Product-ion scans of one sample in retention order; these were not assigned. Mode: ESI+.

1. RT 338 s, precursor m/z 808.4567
101.0756 (49), 128.0739 (87), 228.1358 (56), 256.1295 (999), 257.1169 (186), 284.1593 (81), 327.2025 (58), 355.1966 (887), 356.1915 (180), 369.2083 (86), 370.1982 (64), 440.2495 (347), 441.2453 (115)

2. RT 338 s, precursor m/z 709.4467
201.1597 (230), 211.1452 (147), 256.1295 (999), 257.1305 (148), 271.1289 (433), 284.1602 (320), 324.2271 (345), 355.1968 (937), 356.2002 (220), 369.2114 (824), 370.2065 (282), 384.2117 (204), 409.2796 (550), 440.2484 (614), 441.2525 (156), 455.2530 (144), 469.2670 (135), 692.4325 (134)

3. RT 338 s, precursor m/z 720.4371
173.1297 (203), 201.1610 (654), 256.1284 (931), 257.1127 (328), 271.1317 (707), 355.1970 (999), 356.1993 (206), 369.2129 (487), 370.1984 (402), 371.1995 (212), 384.2116 (470), 440.2460 (689), 441.2517 (261), 454.2654 (224), 455.2509 (396), 469.2657 (608), 603.3809 (294), 631.4104 (341)

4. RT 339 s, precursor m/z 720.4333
187.1458 (306), 201.1605 (496), 256.1288 (339), 257.1140 (717), 270.1454 (353), 271.1282 (999), 355.1963 (333), 369.2137 (657), 370.1946 (805), 384.2136 (897), 409.2815 (318), 440.2472 (332), 441.2320 (309), 455.2526 (590), 469.2686 (823), 603.3804 (278), 617.4004 (335), 631.4133 (367)

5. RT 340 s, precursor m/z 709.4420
187.1464 (245), 201.1620 (239), 211.1424 (241), 256.1302 (410), 257.1139 (488), 271.1287 (999), 284.1608 (302), 324.2291 (672), 355.1971 (356), 369.2127 (901), 370.2001 (761), 384.2132 (560), 395.2631 (246), 409.2780 (884), 410.2811 (222), 440.2450 (250), 455.2483 (530), 469.2650 (512)

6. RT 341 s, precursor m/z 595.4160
183.1522 (426), 187.1482 (154), 197.1317 (73), 201.1599 (67), 211.1454 (999), 212.1493 (130), 255.1717 (70), 310.2119 (116), 323.2400 (45), 324.2277 (877), 325.2339 (117), 381.2863 (48), 395.2643 (42), 409.2788 (263), 410.2842 (62)

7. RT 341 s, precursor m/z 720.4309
187.1453 (347), 201.1622 (148), 257.1144 (522), 270.1440 (99), 271.1295 (273), 342.2027 (180), 356.1815 (118), 369.2100 (212), 370.1973 (999), 371.1974 (236), 383.2282 (126), 384.2127 (99), 441.2343 (88), 455.2504 (735), 456.2484 (220), 469.2750 (93), 617.4003 (555), 618.4029 (172)

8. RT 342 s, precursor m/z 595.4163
169.1364 (241), 183.1515 (591), 187.1451 (131), 197.1295 (800), 198.1338 (103), 201.1616 (286), 211.1451 (999), 212.1480 (152), 309.2267 (65), 310.2112 (811), 311.2142 (178), 323.2499 (52), 324.2286 (780), 325.2321 (159), 395.2635 (214), 409.2828 (177), 593.3423 (54), 593.8485 (47)

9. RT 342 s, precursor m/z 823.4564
142.0893 (110), 256.1303 (51), 257.1141 (536), 258.1167 (93), 271.1294 (781), 272.1337 (107), 284.1609 (149), 328.1847 (69), 342.2032 (120), 356.2193 (49), 369.2146 (196), 370.1974 (999), 371.2025 (161), 384.2132 (163), 385.2132 (48), 455.2494 (571), 456.2531 (119), 469.2668 (122)

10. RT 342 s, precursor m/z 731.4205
184.0742 (177), 201.1615 (253), 215.1771 (150), 243.0935 (91), 257.1149 (218), 271.1280 (378), 324.2238 (130), 369.2152 (230), 370.2001 (104), 384.2115 (206), 409.2810 (107), 455.2560 (147), 469.2723 (156), 589.5611 (111), 728.4189 (377), 728.9166 (444), 729.4138 (202), 731.4270 (999)

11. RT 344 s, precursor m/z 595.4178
169.1351 (213), 183.1521 (95), 197.1299 (966), 198.1333 (93), 201.1624 (206), 211.1460 (163), 212.1511 (65), 215.1783 (73), 242.1139 (102), 283.0189 (52), 296.1966 (45), 309.2258 (57), 310.2113 (999), 311.2155 (283), 324.2285 (112), 367.2679 (52), 395.2601 (290), 593.3538 (48)

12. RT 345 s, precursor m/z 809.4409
128.0740 (74), 257.1136 (870), 258.1162 (109), 284.1610 (148), 328.1854 (132), 356.1808 (999), 357.1825 (190), 369.2130 (149), 370.2064 (42), 441.2334 (532), 442.2371 (126)

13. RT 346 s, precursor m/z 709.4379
201.1607 (271), 257.1134 (999), 258.1169 (119), 284.1608 (258), 310.2118 (215), 324.2268 (131), 342.2023 (110), 356.1807 (458), 369.2127 (643), 370.1984 (621), 371.2000 (126), 395.2643 (334), 396.2671 (94), 409.2794 (203), 441.2322 (328), 442.2368 (90), 455.2494 (487), 456.2512 (119)

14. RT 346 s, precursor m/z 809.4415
128.0745 (88), 228.1333 (52), 256.1289 (963), 257.1156 (575), 258.1147 (93), 284.1601 (167), 313.1858 (60), 327.2055 (67), 328.1887 (87), 355.1975 (999), 356.1836 (464), 357.1872 (85), 369.2116 (168), 370.2000 (117), 440.2491 (595), 441.2424 (245), 442.2377 (101), 455.2517 (59)

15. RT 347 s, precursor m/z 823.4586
128.0749 (67), 256.1293 (500), 257.1139 (964), 258.1188 (131), 266.1533 (67), 270.1443 (136), 271.1303 (142), 284.1606 (206), 342.2011 (206), 369.2115 (641), 370.1985 (999), 371.2010 (231), 384.2109 (85), 437.1953 (53), 454.2633 (264), 455.2491 (538), 456.2492 (189), 469.2636 (61)

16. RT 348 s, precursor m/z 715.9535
201.1611 (129), 211.1442 (94), 215.1766 (118), 256.1294 (827), 257.1318 (100), 271.1300 (92), 284.1598 (208), 324.2265 (268), 355.1965 (369), 369.2121 (999), 370.2147 (218), 384.2123 (95), 409.2794 (480), 410.2833 (135), 440.2491 (289), 454.2649 (472), 455.2658 (145), 692.4335 (136)

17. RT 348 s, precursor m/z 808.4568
128.0750 (75), 256.1294 (827), 257.1146 (306), 284.1600 (53), 313.1860 (46), 327.2002 (70), 355.1964 (999), 356.1892 (268), 357.1846 (46), 369.2104 (154), 370.1970 (105), 440.2468 (419), 441.2409 (143), 442.2441 (50), 455.2458 (79)

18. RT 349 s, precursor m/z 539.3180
101.0766 (123), 128.0740 (149), 200.1406 (50), 228.1352 (101), 256.1296 (999), 257.1330 (122), 327.2050 (42), 355.1973 (267), 356.1991 (46), 483.2487 (53)

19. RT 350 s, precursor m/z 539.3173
101.0774 (168), 128.0749 (204), 200.1401 (50), 228.1354 (78), 256.1291 (999), 257.1318 (87), 355.1963 (162), 356.2001 (49)

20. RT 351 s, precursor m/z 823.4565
142.0899 (116), 257.1127 (74), 266.1495 (46), 271.1289 (998), 272.1320 (133), 284.1610 (158), 314.1703 (48), 342.2013 (91), 356.1799 (53), 369.2118 (171), 370.1966 (999), 371.2001 (198), 455.2491 (533), 456.2518 (147)

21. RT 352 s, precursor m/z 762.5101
184.0763 (19), 395.2684 (8), 447.2903 (5), 508.3434 (5), 617.4047 (5), 744.4958 (10), 760.4891 (9), 762.5111 (999)

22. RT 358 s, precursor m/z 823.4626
128.0743 (124), 256.1294 (999), 257.1142 (773), 258.1171 (105), 271.1306 (53), 284.1610 (139), 341.2173 (97), 342.2013 (147), 369.2129 (843), 370.1974 (598), 371.2004 (124), 384.2127 (44), 454.2657 (433), 455.2522 (370), 456.2554 (74)

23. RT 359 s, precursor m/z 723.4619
201.1610 (148), 211.1447 (104), 215.1756 (179), 256.1290 (610), 257.1161 (206), 271.1289 (283), 284.1608 (175), 324.2278 (323), 369.2123 (999), 370.2011 (403), 383.2279 (197), 384.2134 (157), 409.2798 (546), 410.2834 (121), 454.2658 (574), 455.2548 (304), 469.2646 (156), 692.4341 (135)

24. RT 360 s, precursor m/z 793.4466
128.0736 (68), 169.1002 (57), 257.1138 (988), 258.1170 (105), 268.1658 (209), 328.1863 (138), 353.2174 (163), 356.1811 (999), 357.1841 (205), 441.2331 (507), 442.2359 (120)

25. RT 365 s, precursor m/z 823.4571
128.0742 (68), 257.1133 (908), 258.1167 (112), 284.1602 (127), 342.2017 (175), 369.2122 (158), 370.1968 (999), 371.1998 (198), 455.2493 (638), 456.2520 (149)

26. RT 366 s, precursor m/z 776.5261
184.0736 (7), 631.4146 (10), 758.5157 (6), 774.5127 (7), 776.5258 (999)

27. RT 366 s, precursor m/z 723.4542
211.1454 (111), 215.1769 (274), 257.1137 (830), 258.1166 (105), 271.1292 (114), 284.1607 (241), 324.2276 (351), 342.2020 (164), 369.2127 (587), 370.1972 (999), 371.2003 (208), 384.2122 (93), 409.2798 (597), 410.2829 (149), 455.2494 (834), 456.2527 (221), 469.2668 (77), 692.4352 (154)

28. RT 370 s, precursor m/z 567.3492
101.0766 (164), 114.0965 (76), 142.0895 (183), 214.1564 (113), 242.1493 (118), 270.1445 (999), 271.1479 (172), 383.2272 (214), 384.2314 (65)

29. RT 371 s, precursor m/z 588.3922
101.0757 (86), 142.0894 (144), 183.1509 (243), 201.1611 (614), 211.1446 (539), 215.1756 (106), 256.1286 (105), 270.1446 (999), 271.1475 (132), 324.2274 (834), 325.2298 (168), 383.2280 (651), 384.2311 (147), 409.2792 (483), 410.2827 (122), 482.2955 (390), 483.2991 (117), 567.3484 (108)

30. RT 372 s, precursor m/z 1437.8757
353.2200 (7), 369.2075 (7), 454.2641 (10), 455.2544 (14), 456.2546 (7), 468.2734 (8), 469.2654 (16), 470.2753 (10), 807.4605 (18), 808.4545 (10), 821.4945 (7), 822.4894 (6), 823.4458 (6), 824.4515 (6), 837.4683 (10), 1435.8928 (9), 1437.8770 (999)

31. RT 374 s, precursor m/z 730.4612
211.1458 (127), 215.1761 (322), 257.1133 (112), 271.1287 (999), 272.1326 (137), 284.1600 (202), 324.2275 (406), 356.2162 (150), 369.2122 (604), 370.2048 (174), 384.2119 (929), 385.2154 (217), 409.2795 (645), 410.2831 (174), 455.2480 (112), 469.2646 (835), 470.2682 (223), 692.4343 (163)

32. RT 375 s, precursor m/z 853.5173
256.1289 (154), 296.1967 (222), 355.1964 (401), 381.2486 (328), 440.2489 (718), 441.2527 (196), 442.2623 (144), 469.2643 (130), 509.3073 (178), 568.3097 (124), 612.4070 (999), 613.4107 (344), 653.3604 (525), 654.3657 (198), 666.4185 (101), 724.3990 (203), 809.4515 (306), 810.4561 (134)

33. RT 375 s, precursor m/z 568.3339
102.0602 (84), 114.0961 (65), 142.0894 (253), 215.1395 (75), 243.1340 (83), 271.1287 (999), 272.1320 (148), 356.2180 (43), 384.2115 (255), 385.2163 (57), 483.2768 (44)

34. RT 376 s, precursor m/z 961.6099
183.1521 (47), 256.1303 (734), 257.1302 (108), 324.2285 (107), 341.2171 (93), 369.2115 (946), 370.2146 (157), 409.2753 (106), 468.2806 (999), 469.2837 (349), 553.3337 (621), 554.3369 (156)

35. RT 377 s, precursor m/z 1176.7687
256.1295 (71), 271.1288 (55), 369.2120 (105), 384.2121 (174), 409.2798 (214), 410.2826 (52), 468.2806 (290), 469.2816 (79), 483.2802 (458), 484.2827 (139), 553.3337 (722), 554.3345 (241), 567.3490 (59), 568.3334 (999), 569.3365 (323), 570.3401 (55), 961.6120 (53), 976.6119 (93)

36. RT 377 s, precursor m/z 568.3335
101.0774 (58), 102.0596 (136), 114.0965 (127), 142.0893 (406), 143.0901 (49), 215.1406 (99), 242.1487 (42), 243.1353 (91), 256.1318 (42), 257.1121 (56), 270.1455 (168), 271.1291 (999), 272.1331 (153), 356.2180 (99), 384.2119 (252), 385.2178 (63), 483.2841 (58)

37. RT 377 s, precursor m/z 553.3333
101.0766 (126), 128.0734 (127), 214.1547 (64), 256.1305 (999), 257.1291 (131), 270.1440 (54), 341.2159 (85), 369.2126 (239), 370.1972 (42)

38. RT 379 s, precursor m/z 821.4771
142.0896 (110), 169.0997 (54), 257.1135 (106), 268.1663 (179), 271.1290 (999), 272.1321 (147), 328.1861 (42), 353.2173 (160), 356.2174 (126), 370.1964 (115), 384.2120 (850), 385.2157 (183), 455.2492 (73), 469.2647 (556), 470.2678 (131)

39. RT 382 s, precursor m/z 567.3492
101.0761 (151), 114.0957 (85), 142.0898 (178), 214.1568 (95), 242.1495 (94), 270.1449 (999), 271.1483 (162), 383.2286 (183), 384.2317 (51)

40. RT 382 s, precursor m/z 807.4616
128.0741 (64), 169.0999 (58), 257.1136 (999), 258.1169 (127), 268.1649 (188), 342.2014 (170), 353.2179 (158), 370.1963 (937), 371.1990 (176), 455.2486 (532), 456.2524 (141)

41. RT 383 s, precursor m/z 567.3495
101.0771 (200), 114.0958 (55), 128.0749 (42), 142.0886 (164), 197.1291 (42), 214.1571 (92), 228.1343 (41), 242.1472 (121), 256.1291 (428), 257.1312 (67), 270.1440 (999), 271.1461 (179), 341.2194 (44), 369.2145 (131), 383.2285 (193), 384.2278 (60)

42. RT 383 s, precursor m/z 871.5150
256.1298 (353), 296.1975 (410), 355.1954 (811), 381.2473 (336), 440.2506 (788), 441.2538 (294), 454.2664 (626), 455.2654 (197), 626.4232 (533), 627.4266 (419), 634.3889 (999), 635.3929 (323), 648.4056 (722), 649.4075 (307), 653.3619 (262), 667.3779 (458), 668.3828 (183), 823.4686 (256)

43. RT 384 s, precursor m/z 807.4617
128.0757 (100), 169.0991 (58), 257.1133 (999), 258.1165 (129), 268.1659 (214), 342.2047 (173), 353.2161 (121), 370.1965 (798), 371.2013 (176), 455.2483 (471), 456.2488 (82)

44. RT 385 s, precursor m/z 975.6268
256.1299 (469), 270.1451 (291), 271.1483 (73), 324.2259 (121), 341.2174 (68), 353.2183 (83), 355.2358 (64), 369.2133 (843), 370.2138 (162), 383.2283 (334), 384.2218 (135), 409.2787 (175), 468.2747 (70), 482.2964 (999), 483.2935 (296), 484.2972 (81), 567.3494 (814), 568.3508 (297)

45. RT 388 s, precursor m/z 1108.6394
256.1292 (111), 355.1960 (335), 369.2124 (128), 440.2494 (827), 441.2559 (182), 454.2649 (324), 455.2692 (71), 568.3078 (180), 582.3262 (77), 667.3765 (999), 668.3815 (372), 669.3852 (77), 738.4154 (451), 739.4166 (174), 823.4706 (438), 824.4747 (197), 910.4979 (76), 1108.6431 (80)

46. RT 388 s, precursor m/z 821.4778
142.0894 (111), 169.0993 (60), 268.1656 (182), 271.1289 (999), 272.1319 (134), 353.2175 (159), 356.2170 (128), 384.2117 (831), 385.2148 (165), 469.2641 (554), 470.2674 (137)

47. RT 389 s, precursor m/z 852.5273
256.1292 (281), 296.1964 (315), 355.1967 (575), 381.2485 (503), 426.2706 (188), 440.2494 (803), 441.2530 (187), 454.2650 (230), 509.3065 (258), 568.3093 (144), 612.4070 (340), 626.4236 (999), 627.4279 (330), 653.3624 (519), 654.3663 (184), 667.3793 (181), 724.4003 (220), 809.4526 (277)

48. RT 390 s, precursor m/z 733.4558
142.0890 (129), 215.1763 (404), 257.1135 (149), 268.1643 (88), 271.1291 (876), 272.1313 (129), 353.2168 (131), 356.2164 (148), 370.1954 (191), 384.2115 (999), 385.2154 (210), 409.2792 (63), 455.2473 (185), 469.2643 (956), 470.2670 (271), 645.4297 (746), 646.4341 (280), 647.4360 (63)

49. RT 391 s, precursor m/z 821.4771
142.0899 (100), 169.1008 (58), 184.0757 (45), 257.1135 (186), 268.1651 (188), 271.1290 (999), 272.1345 (114), 353.2177 (159), 356.2171 (106), 370.1961 (153), 384.2114 (806), 385.2151 (172), 455.2510 (64), 469.2652 (445), 470.2711 (115)

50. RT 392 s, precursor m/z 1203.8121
270.1443 (134), 383.2286 (201), 409.2803 (67), 496.3126 (354), 497.3148 (102), 567.3501 (63), 581.3649 (999), 582.3685 (331), 583.3709 (58), 989.6409 (81), 990.6463 (45)

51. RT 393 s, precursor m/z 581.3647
101.0759 (109), 114.0980 (61), 142.0899 (225), 183.1523 (50), 185.0941 (85), 211.1433 (74), 214.1565 (90), 224.1380 (42), 242.1489 (114), 256.1285 (73), 270.1447 (999), 271.1456 (164), 296.1959 (54), 355.2339 (84), 383.2281 (239), 384.2248 (62)

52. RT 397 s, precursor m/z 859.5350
184.0755 (238), 256.1300 (249), 296.1966 (304), 355.1974 (625), 381.2481 (419), 382.2496 (125), 426.2702 (188), 440.2486 (178), 454.2650 (937), 455.2665 (217), 509.3081 (159), 626.4224 (999), 627.4263 (327), 667.3767 (511), 668.3809 (194), 738.4227 (190), 823.4682 (202), 824.4711 (156)

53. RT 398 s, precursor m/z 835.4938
142.0894 (131), 169.0993 (56), 184.0768 (72), 271.1283 (999), 272.1316 (135), 282.1803 (215), 328.1863 (44), 356.2184 (118), 367.2321 (116), 384.2108 (697), 385.2164 (165), 398.2302 (78), 469.2669 (489), 470.2721 (116), 483.2778 (40)

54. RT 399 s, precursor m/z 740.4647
102.0605 (63), 142.0904 (77), 215.1781 (441), 271.1288 (999), 272.1300 (74), 282.1816 (88), 356.2183 (224), 367.2332 (165), 370.2006 (89), 384.2107 (817), 385.2141 (202), 409.2818 (85), 469.2667 (470), 470.2707 (175), 471.2717 (70), 599.5035 (96), 645.4308 (417), 646.4287 (172)

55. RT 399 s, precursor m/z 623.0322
183.1498 (78), 211.1443 (181), 289.9422 (62), 296.1963 (130), 324.2278 (185), 331.9529 (102), 351.9602 (73), 393.9698 (218), 409.2787 (65), 413.9756 (171), 415.9705 (156), 455.9860 (210), 475.9929 (217), 477.9876 (399), 540.0045 (999), 541.0088 (113), 558.0157 (330), 623.0325 (894)

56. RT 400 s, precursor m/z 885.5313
256.1286 (289), 296.1978 (171), 355.1964 (339), 369.2147 (589), 381.2482 (199), 454.2647 (789), 455.2672 (198), 468.2809 (415), 469.2848 (209), 626.4247 (258), 634.3944 (179), 648.4069 (999), 649.4054 (506), 667.3746 (203), 681.3956 (349), 682.3963 (200), 695.4092 (199), 837.4827 (171)

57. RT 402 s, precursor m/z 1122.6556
199.1097 (60), 270.1434 (133), 369.2122 (369), 370.2163 (63), 454.2648 (999), 455.2701 (334), 456.2726 (72), 468.2815 (89), 582.3253 (225), 583.3293 (47), 681.3939 (841), 682.3973 (319), 683.4008 (69), 752.4342 (284), 753.4370 (132), 837.4880 (349), 838.4888 (157), 1122.6531 (62)

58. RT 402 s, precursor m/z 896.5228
184.0765 (267), 191.1059 (131), 296.1946 (163), 369.2144 (453), 377.3266 (130), 381.2395 (139), 451.3166 (122), 454.2672 (490), 455.2558 (165), 588.3233 (133), 626.4265 (158), 648.4047 (366), 681.3743 (176), 682.4037 (225), 752.4394 (194), 753.4269 (133), 887.5067 (125), 896.5298 (999)

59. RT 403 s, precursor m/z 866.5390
184.0762 (260), 256.1325 (244), 296.1964 (244), 355.1947 (455), 369.2142 (154), 381.2489 (316), 426.2706 (148), 440.2512 (226), 454.2639 (999), 455.2642 (197), 509.3095 (172), 612.4120 (247), 626.4243 (542), 627.4263 (295), 667.3829 (154), 681.3948 (305), 682.3893 (147), 837.4810 (145)

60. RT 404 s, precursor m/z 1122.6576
270.1450 (130), 369.2115 (341), 370.2127 (116), 424.2551 (76), 454.2647 (344), 455.2876 (95), 468.2789 (999), 469.2800 (224), 582.3199 (85), 596.3331 (134), 681.3923 (604), 682.4021 (206), 683.4011 (81), 752.4407 (300), 753.4375 (157), 837.4871 (409), 838.4789 (250), 1122.6722 (95)

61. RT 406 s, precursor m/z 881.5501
184.0757 (466), 256.1287 (329), 296.1973 (321), 355.1960 (345), 369.2108 (524), 381.2484 (321), 442.2653 (185), 454.2648 (661), 468.2796 (999), 469.2866 (261), 626.4229 (921), 627.4268 (288), 640.4389 (275), 648.4045 (293), 681.3957 (218), 695.4109 (503), 696.4124 (207), 851.4998 (184)

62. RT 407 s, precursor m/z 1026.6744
159.1200 (97), 213.2004 (139), 219.1061 (84), 247.1326 (96), 255.1690 (250), 270.2168 (221), 340.2614 (309), 368.2509 (999), 369.2551 (286), 390.2442 (267), 467.3221 (801), 468.3237 (294), 524.3400 (811), 525.3512 (315), 560.3453 (163), 637.4264 (116), 638.4363 (140), 1022.6623 (105)

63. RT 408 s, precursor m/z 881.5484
184.0753 (852), 256.1302 (462), 270.1434 (235), 296.1955 (333), 355.1938 (322), 369.2142 (610), 381.2489 (288), 440.2471 (302), 454.2672 (694), 455.2651 (293), 468.2799 (999), 469.2874 (374), 509.3043 (250), 626.4227 (795), 627.4205 (263), 648.4113 (388), 681.3936 (333), 695.4036 (499)

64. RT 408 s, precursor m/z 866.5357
184.0769 (438), 256.1303 (310), 296.1937 (360), 355.1957 (362), 369.2143 (489), 381.2455 (670), 395.2611 (201), 440.2485 (419), 454.2682 (645), 455.2672 (323), 468.2814 (295), 509.3058 (221), 612.4108 (228), 626.4234 (999), 627.4202 (392), 640.4460 (298), 667.3726 (346), 681.4025 (359)

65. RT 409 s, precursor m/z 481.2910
117.0769 (49), 121.1041 (57), 137.1389 (61), 143.0228 (61), 145.0995 (52), 175.1180 (76), 183.1595 (55), 206.1262 (48), 219.1470 (52), 263.1201 (44), 270.2877 (40), 285.2143 (44), 320.2056 (48), 335.1912 (50), 372.2100 (43), 424.3320 (52), 479.3007 (62), 481.2906 (999)

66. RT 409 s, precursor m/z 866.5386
184.0752 (397), 256.1311 (135), 270.1463 (277), 296.1952 (325), 369.2138 (416), 381.2485 (527), 382.2554 (166), 426.2671 (181), 454.2642 (999), 455.2670 (268), 468.2807 (198), 509.3004 (258), 626.4242 (774), 627.4197 (401), 681.3940 (723), 682.3967 (185), 752.4483 (186), 837.4880 (325)

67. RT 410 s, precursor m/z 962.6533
149.1087 (5), 153.0922 (5), 184.0764 (8), 203.1025 (8), 277.2166 (6), 341.2108 (6), 369.2069 (8), 370.2024 (6), 383.1890 (6), 449.2994 (9), 465.3126 (5), 468.2775 (6), 631.4347 (5), 653.3546 (6), 758.5195 (44), 759.5190 (23), 960.6384 (8), 962.6529 (999)

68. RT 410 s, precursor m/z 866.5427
184.0739 (346), 270.1442 (307), 296.1974 (298), 341.2143 (157), 369.2121 (706), 381.2488 (329), 426.2680 (202), 454.2635 (763), 455.2687 (134), 468.2838 (128), 469.2804 (127), 509.3078 (256), 626.4230 (999), 627.4332 (294), 681.3898 (520), 682.3936 (241), 752.4368 (230), 837.4760 (190)

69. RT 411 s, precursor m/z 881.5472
184.0750 (125), 270.1458 (256), 296.1968 (166), 369.2116 (519), 370.2130 (115), 381.2498 (227), 442.2629 (158), 468.2806 (999), 469.2857 (234), 509.3079 (168), 596.3392 (114), 626.4221 (721), 627.4260 (234), 669.3891 (103), 695.4092 (443), 696.4084 (135), 766.4467 (99), 851.5027 (159)

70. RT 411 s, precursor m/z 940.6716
213.1948 (82), 231.2028 (73), 255.1697 (258), 270.2188 (170), 304.2408 (73), 340.2576 (428), 341.2612 (75), 368.2535 (999), 369.2575 (185), 449.2975 (68), 467.3216 (908), 468.3270 (235), 481.2963 (127), 524.3436 (542), 525.3475 (187), 637.4349 (134), 638.4288 (80), 736.5335 (133)

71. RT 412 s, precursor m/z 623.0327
211.1448 (101), 269.9376 (56), 289.9435 (60), 296.1966 (98), 324.2285 (58), 331.9529 (163), 351.9606 (69), 393.9703 (212), 413.9748 (147), 415.9718 (138), 455.9863 (186), 457.9819 (67), 475.9913 (221), 477.9886 (348), 540.0056 (999), 541.0071 (117), 558.0161 (317), 623.0317 (975)

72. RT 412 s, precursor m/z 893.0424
228.1701 (123), 246.1793 (88), 270.1436 (207), 296.1962 (230), 369.2116 (605), 370.2119 (119), 449.3064 (126), 454.2642 (112), 468.2814 (999), 469.2798 (237), 648.4075 (745), 649.4070 (450), 662.4216 (88), 681.3929 (96), 695.4023 (323), 696.4167 (170), 766.4430 (152), 851.4926 (125)

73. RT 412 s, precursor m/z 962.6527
146.1151 (54), 181.1099 (49), 203.1001 (54), 211.1512 (55), 217.0883 (58), 219.1011 (47), 241.1098 (60), 267.1748 (46), 295.1630 (59), 343.1951 (47), 369.2161 (113), 384.2238 (52), 431.2628 (57), 440.2625 (56), 555.3420 (67), 758.5126 (113), 759.5130 (56), 962.6525 (999)

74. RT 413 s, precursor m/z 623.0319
211.1454 (60), 289.9428 (54), 296.1950 (48), 331.9525 (102), 333.9482 (47), 351.9585 (96), 393.9695 (193), 413.9766 (141), 415.9717 (132), 455.9868 (193), 457.9871 (56), 475.9930 (216), 477.9890 (384), 478.9903 (67), 540.0058 (979), 541.0101 (103), 558.0157 (296), 623.0312 (999)

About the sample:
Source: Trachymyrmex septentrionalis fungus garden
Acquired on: maXis
Study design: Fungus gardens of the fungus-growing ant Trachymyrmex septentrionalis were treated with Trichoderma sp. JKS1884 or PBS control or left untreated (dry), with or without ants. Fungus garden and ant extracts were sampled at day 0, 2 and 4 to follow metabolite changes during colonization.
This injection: material: fungus garden; time: day 4; treatment: Trichoderma sp. JKS1884; extract: dichloromethane:methanol 2:1
Project: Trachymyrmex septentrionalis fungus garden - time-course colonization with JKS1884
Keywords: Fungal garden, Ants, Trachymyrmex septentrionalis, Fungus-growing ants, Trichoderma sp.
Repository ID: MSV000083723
